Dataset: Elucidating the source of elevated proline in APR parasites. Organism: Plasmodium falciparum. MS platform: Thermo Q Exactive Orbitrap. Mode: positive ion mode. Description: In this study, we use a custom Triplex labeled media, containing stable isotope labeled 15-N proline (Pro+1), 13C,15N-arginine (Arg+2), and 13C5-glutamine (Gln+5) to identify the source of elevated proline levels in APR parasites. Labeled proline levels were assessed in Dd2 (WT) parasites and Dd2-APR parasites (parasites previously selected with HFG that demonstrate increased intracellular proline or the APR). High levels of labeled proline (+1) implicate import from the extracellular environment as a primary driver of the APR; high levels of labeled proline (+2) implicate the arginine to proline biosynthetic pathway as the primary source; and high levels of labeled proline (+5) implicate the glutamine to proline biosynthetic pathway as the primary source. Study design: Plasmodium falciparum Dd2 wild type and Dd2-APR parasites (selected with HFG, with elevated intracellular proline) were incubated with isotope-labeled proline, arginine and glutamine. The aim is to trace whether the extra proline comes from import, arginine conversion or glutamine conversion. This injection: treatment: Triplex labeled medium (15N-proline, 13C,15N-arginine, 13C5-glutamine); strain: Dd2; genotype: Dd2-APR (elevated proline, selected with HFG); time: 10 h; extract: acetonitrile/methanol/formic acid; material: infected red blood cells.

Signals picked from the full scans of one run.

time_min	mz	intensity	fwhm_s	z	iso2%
0.32	158.007	5.0e5	2	-	-
0.32	214.126	1.0e6	1	-	-
0.32	157.974	3.7e5	4	-	-
0.33	78.042	3.2e5	3	-	-
0.33	123.094	3.0e5	2	-	-
0.33	158.021	2.9e5	2	-	-
0.33	141.045	1.9e5	3	-	-
0.34	214.054	1.1e6	2	-	-
0.34	123.075	1.6e5	3	-	-
0.34	158.005	4.5e5	2	-	-
0.34	212.575	2.4e5	3	-	-
0.34	215.621	2.3e5	4	-	-
0.34	159.033	1.7e5	3	-	-
0.37	158.021	3.0e5	3	-	-
0.37	214.107	1.8e5	2	-	-
0.37	159.027	3.8e5	2	-	-
0.37	214.073	3.0e5	1	-	-
0.37	215.011	1.6e5	1	-	-
0.38	139.988	1.0e6	1	1	46
0.38	113.964	7.6e5	2	-	-
0.38	171.149	7.3e5	73	-	-
0.38	138.996	6.8e5	3	-	-
0.38	131.930	6.1e5	1	-	-
0.38	126.066	5.5e5	3	-	-
0.38	116.082	4.0e5	1	-	-
0.38	107.070	3.7e5	7	-	-
0.38	116.972	3.5e5	1	-	-
0.38	140.996	3.5e5	3	-	-
0.38	161.970	3.5e5	2	-	-
0.38	139.964	3.1e5	1	-	-
0.38	200.973	2.8e5	39	-	-
0.38	97.969	2.7e5	1	-	-
0.38	101.071	2.6e5	9	-	-
0.38	149.941	2.5e5	1	-	-
0.38	145.955	2.5e5	1	-	-
0.38	223.054	2.5e5	3	-	-
0.38	262.074	2.4e5	1	-	-
0.38	89.060	2.4e5	13	-	-
0.38	195.158	2.2e5	65	-	-
0.38	116.071	1.9e5	11	-	-
